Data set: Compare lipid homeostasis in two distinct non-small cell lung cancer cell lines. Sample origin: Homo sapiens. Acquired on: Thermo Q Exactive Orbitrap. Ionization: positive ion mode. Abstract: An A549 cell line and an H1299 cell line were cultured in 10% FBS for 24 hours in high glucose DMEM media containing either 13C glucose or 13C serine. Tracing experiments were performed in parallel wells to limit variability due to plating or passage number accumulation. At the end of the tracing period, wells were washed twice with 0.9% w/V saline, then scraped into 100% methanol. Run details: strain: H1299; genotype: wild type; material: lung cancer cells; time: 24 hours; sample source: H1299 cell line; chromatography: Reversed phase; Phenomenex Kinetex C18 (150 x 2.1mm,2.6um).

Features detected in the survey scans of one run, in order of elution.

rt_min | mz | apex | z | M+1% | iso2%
1.63 | 396.7821 | 7.5e5 | - | - | -
1.63 | 390.7087 | 6.1e5 | - | - | -
1.63 | 562.5875 | 4.3e5 | - | - | -
1.63 | 386.7145 | 4.2e5 | - | - | -
1.63 | 538.7409 | 3.6e5 | - | - | -
1.63 | 270.7973 | 6.2e5 | - | - | -
1.63 | 338.8235 | 5.2e5 | - | - | -
1.63 | 343.9541 | 3.3e5 | - | - | -
1.64 | 480.7823 | 4.5e5 | - | - | -
1.64 | 444.6732 | 4.2e5 | - | - | -
1.65 | 388.7116 | 7.2e5 | - | - | -
1.65 | 622.5432 | 5.8e5 | - | - | -
1.65 | 536.7438 | 5.4e5 | - | - | -
1.65 | 624.5402 | 5.0e5 | - | - | -
1.65 | 395.1560 | 4.9e5 | - | - | -
1.65 | 476.7881 | 4.5e5 | - | - | -
1.66 | 442.8740 | 2.1e6 | - | - | -
1.66 | 526.8742 | 1.1e6 | - | - | -
1.66 | 278.8681 | 1.0e6 | - | - | -
1.66 | 446.6702 | 8.3e5 | - | - | -
1.66 | 362.8679 | 7.4e5 | - | - | -
1.66 | 478.7852 | 6.5e5 | - | - | -
1.66 | 642.7913 | 6.3e5 | - | - | -
1.66 | 258.0742 | 5.7e5 | - | - | -
1.66 | 562.7853 | 4.7e5 | - | - | -
1.66 | 594.7025 | 3.7e5 | - | - | -
1.67 | 360.8708 | 8.1e5 | - | - | -
1.67 | 500.8326 | 7.3e5 | - | - | -
1.67 | 398.7792 | 4.7e5 | - | - | -
1.67 | 558.7913 | 4.7e5 | - | - | -
1.67 | 700.7500 | 4.5e5 | - | - | -
1.67 | 336.8264 | 4.2e5 | - | - | -
1.67 | 294.8420 | 4.0e5 | - | - | -
1.67 | 403.9098 | 3.6e5 | - | - | -
1.68 | 420.8265 | 1.4e6 | - | - | -
1.68 | 418.8295 | 1.0e6 | - | - | -
1.68 | 560.7882 | 6.3e5 | - | - | -
1.68 | 618.7468 | 5.2e5 | - | - | -
1.68 | 470.9634 | 5.0e5 | - | - | -
1.68 | 454.7407 | 4.9e5 | - | - | -
1.68 | 504.8267 | 4.8e5 | - | - | -
1.68 | 412.7561 | 4.7e5 | - | - | -
1.68 | 586.8295 | 4.7e5 | - | - | -
1.68 | 274.7915 | 4.4e5 | - | - | -
1.68 | 640.7945 | 4.1e5 | - | - | -
1.68 | 620.7438 | 3.9e5 | - | - | -
1.69 | 386.9124 | 1.6e6 | - | - | -
1.69 | 302.9123 | 9.5e5 | - | - | -
1.69 | 502.8297 | 9.1e5 | - | - | -
1.69 | 584.8327 | 8.8e5 | - | - | -
1.69 | 582.8357 | 7.1e5 | - | - | -
1.69 | 528.8710 | 4.0e5 | - | - | -
1.69 | 668.8329 | 3.5e5 | - | - | -
1.69 | 634.7209 | 3.4e5 | - | - | -
1.69 | 702.7468 | 3.3e5 | - | - | -
1.69 | 496.7562 | 3.3e5 | - | - | -
1.70 | 326.9568 | 1.3e6 | - | - | -
1.70 | 606.8803 | 1.1e6 | - | - | -
1.70 | 422.8235 | 6.0e5 | - | - | -
1.70 | 724.7945 | 5.6e5 | - | - | -
1.70 | 394.7851 | 5.0e5 | - | - | -
1.70 | 447.9692 | 4.1e5 | - | - | -
1.70 | 644.7882 | 3.7e5 | - | - | -
1.70 | 470.9126 | 3.3e5 | - | - | -
1.70 | 524.8772 | 1.2e6 | - | - | -
1.70 | 664.8389 | 6.2e5 | - | - | -
1.70 | 516.8067 | 4.9e5 | - | - | -
1.70 | 494.7592 | 4.3e5 | - | - | -
1.70 | 442.3005 | 3.5e5 | - | - | -
1.71 | 746.8419 | 3.7e5 | - | - | -
1.71 | 726.7917 | 3.5e5 | - | - | -
1.71 | 390.9573 | 3.2e5 | - | - | -
1.72 | 444.8711 | 1.8e6 | - | - | -
1.72 | 436.8005 | 8.1e5 | - | - | -
1.72 | 666.8358 | 7.6e5 | - | - | -
1.72 | 518.8037 | 5.7e5 | - | - | -
1.72 | 378.8419 | 4.7e5 | - | - | -
1.72 | 252.8573 | 4.2e5 | - | - | -
1.72 | 296.8389 | 4.1e5 | - | - | -
1.73 | 468.9155 | 2.0e6 | - | - | -
1.73 | 319.0641 | 1.0e6 | - | - | -
1.73 | 302.0118 | 7.2e5 | - | - | -
1.73 | 688.8833 | 7.0e5 | - | - | -
1.73 | 389.1357 | 5.9e5 | - | - | -
1.73 | 299.0087 | 4.4e5 | - | - | -
1.73 | 528.9221 | 4.2e5 | - | - | -
1.73 | 530.9190 | 4.1e5 | - | - | -
1.73 | 740.7687 | 3.8e5 | - | - | -
1.73 | 291.9827 | 3.5e5 | - | - | -
1.73 | 414.7531 | 3.2e5 | - | - | -
1.74 | 384.9154 | 2.1e6 | - | - | -
1.74 | 550.9187 | 1.2e6 | - | - | -
1.74 | 460.8450 | 1.1e6 | - | - | -
1.74 | 265.1117 | 5.0e5 | - | - | -
1.74 | 658.7652 | 4.7e5 | - | - | -
1.74 | 322.9312 | 3.9e5 | - | - | -
1.74 | 680.8126 | 3.9e5 | - | - | -
1.75 | 304.9094 | 6.5e5 | - | - | -
1.75 | 287.9385 | 5.5e5 | - | - | -
1.75 | 264.0137 | 4.8e5 | - | - | -
1.75 | 438.7977 | 4.2e5 | - | - | -
1.75 | 303.9907 | 4.0e5 | - | - | -
1.75 | 722.7975 | 3.6e5 | - | - | -
1.76 | 466.9185 | 3.3e6 | - | - | -
1.76 | 441.2972 | 1.1e6 | - | - | -
1.76 | 540.8511 | 7.5e5 | - | - | -
1.76 | 434.8035 | 6.2e5 | - | - | -
1.76 | 446.8680 | 5.9e5 | - | - | -
1.76 | 682.8099 | 4.7e5 | - | - | -
1.76 | 320.8833 | 3.4e5 | - | - | -
1.76 | 660.7622 | 3.2e5 | - | - | -
1.77 | 393.2972 | 1.8e6 | - | - | -
1.77 | 331.0017 | 1.4e6 | - | - | -
1.77 | 552.9666 | 6.7e5 | - | - | -
1.77 | 624.8513 | 6.0e5 | - | - | -
1.77 | 296.0094 | 5.6e5 | - | - | -
1.77 | 318.8863 | 5.4e5 | - | - | -
1.77 | 600.8067 | 5.4e5 | - | - | -
1.77 | 376.8448 | 5.3e5 | - | - | -
1.77 | 328.9538 | 4.2e5 | - | - | -
1.77 | 277.9745 | 4.2e5 | - | - | -
1.77 | 413.2659 | 3.6e5 | - | - | -
1.77 | 374.1060 | 3.2e5 | - | - | -
1.77 | 506.8747 | 3.2e5 | - | - | -
1.77 | 712.9278 | 9.9e5 | 1 | 22 | -
1.77 | 390.0105 | 9.1e5 | - | - | -
1.77 | 388.9603 | 5.3e5 | - | - | -
1.77 | 598.8097 | 4.3e5 | - | - | -
1.77 | 576.7624 | 4.3e5 | - | - | -
1.77 | 578.7594 | 3.5e5 | - | - | -
1.77 | 435.9708 | 3.2e5 | - | - | -
1.78 | 400.8893 | 1.2e6 | - | - | -
1.78 | 458.8479 | 1.1e6 | - | - | -
1.78 | 484.8896 | 1.1e6 | - | - | -
1.78 | 608.8773 | 9.8e5 | - | - | -
1.78 | 346.9756 | 7.5e5 | - | - | -
1.78 | 316.0272 | 7.4e5 | - | - | -
1.78 | 706.8544 | 4.7e5 | - | - | -
1.79 | 492.9599 | 1.7e6 | - | - | -
1.79 | 632.9216 | 8.3e5 | - | - | -
1.79 | 342.9307 | 7.4e5 | - | - | -
1.79 | 457.2709 | 4.0e5 | - | - | -
1.79 | 340.0474 | 3.8e5 | - | - | -
1.79 | 610.8741 | 3.3e5 | - | - | -
1.79 | 254.8544 | 3.3e5 | - | - | -
1.80 | 690.8801 | 7.9e5 | - | - | -
1.80 | 542.8482 | 7.0e5 | - | - | -
1.80 | 394.3005 | 4.7e5 | - | - | -
1.80 | 332.9987 | 4.5e5 | - | - | -
1.81 | 548.9217 | 1.7e6 | - | - | -
1.81 | 302.0187 | 1.5e6 | - | - | -
1.81 | 402.8864 | 9.0e5 | - | - | -
1.81 | 440.9077 | 6.5e5 | - | - | -
1.81 | 282.0959 | 5.4e5 | - | - | -
1.81 | 456.0396 | 4.7e5 | - | - | -
1.81 | 298.0700 | 3.7e5 | - | - | -
1.81 | 298.0247 | 3.4e5 | - | - | -
1.81 | 520.8009 | 3.3e5 | - | - | -
1.82 | 630.9246 | 1.4e6 | 1 | 15 | -
1.82 | 278.8992 | 1.1e6 | - | - | -
1.82 | 714.9246 | 5.9e5 | - | - | -
1.82 | 317.9926 | 5.5e5 | - | - | -
1.82 | 462.8421 | 4.7e5 | - | - | -
1.82 | 704.8572 | 4.6e5 | - | - | -
1.82 | 317.9856 | 4.3e5 | - | - | -
1.82 | 354.0242 | 4.2e5 | - | - | -
1.82 | 554.9634 | 3.9e5 | - | - | -
1.82 | 634.9695 | 3.7e5 | - | - | -
1.82 | 416.8632 | 3.6e5 | - | - | -
1.82 | 562.0366 | 3.2e5 | - | - | -
1.83 | 276.9018 | 2.4e6 | - | - | -
1.83 | 564.8956 | 1.0e6 | - | - | -
1.83 | 413.0047 | 8.0e5 | - | - | -
1.83 | 566.8926 | 6.7e5 | - | - | -
1.83 | 292.8757 | 4.9e5 | - | - | -
1.83 | 261.9312 | 4.3e5 | - | - | -
1.83 | 362.1050 | 4.1e5 | - | - | -
1.84 | 285.9955 | 8.6e5 | - | - | -
1.84 | 646.8986 | 7.4e5 | - | - | -
1.84 | 648.8956 | 4.7e5 | - | - | -
1.84 | 264.9728 | 3.5e5 | - | - | -
1.84 | 464.1168 | 9.9e5 | 1 | 19 | -
1.84 | 537.1947 | 9.2e5 | - | - | -
1.84 | 622.8542 | 6.9e5 | - | - | -
1.84 | 728.9017 | 6.0e5 | - | - | -
1.84 | 498.8663 | 5.3e5 | - | - | -
1.84 | 500.8635 | 3.8e5 | - | - | -
1.84 | 299.9830 | 3.6e5 | - | - | -
1.84 | 672.9401 | 3.3e5 | - | - | -
1.85 | 508.9342 | 9.2e5 | - | - | -
1.85 | 284.0090 | 9.0e5 | - | - | -
1.85 | 656.9657 | 5.9e5 | - | - | -
1.85 | 540.2047 | 5.4e5 | - | - | -
1.85 | 395.1155 | 5.1e5 | - | - | -
1.85 | 604.9140 | 3.8e5 | - | - | -
1.85 | 474.8220 | 3.4e5 | - | - | -
1.86 | 426.9311 | 9.7e5 | - | - | -
1.86 | 490.0622 | 4.4e5 | - | - | -
1.86 | 332.0009 | 3.8e5 | - | - | -
1.86 | 259.9648 | 3.3e5 | - | - | -
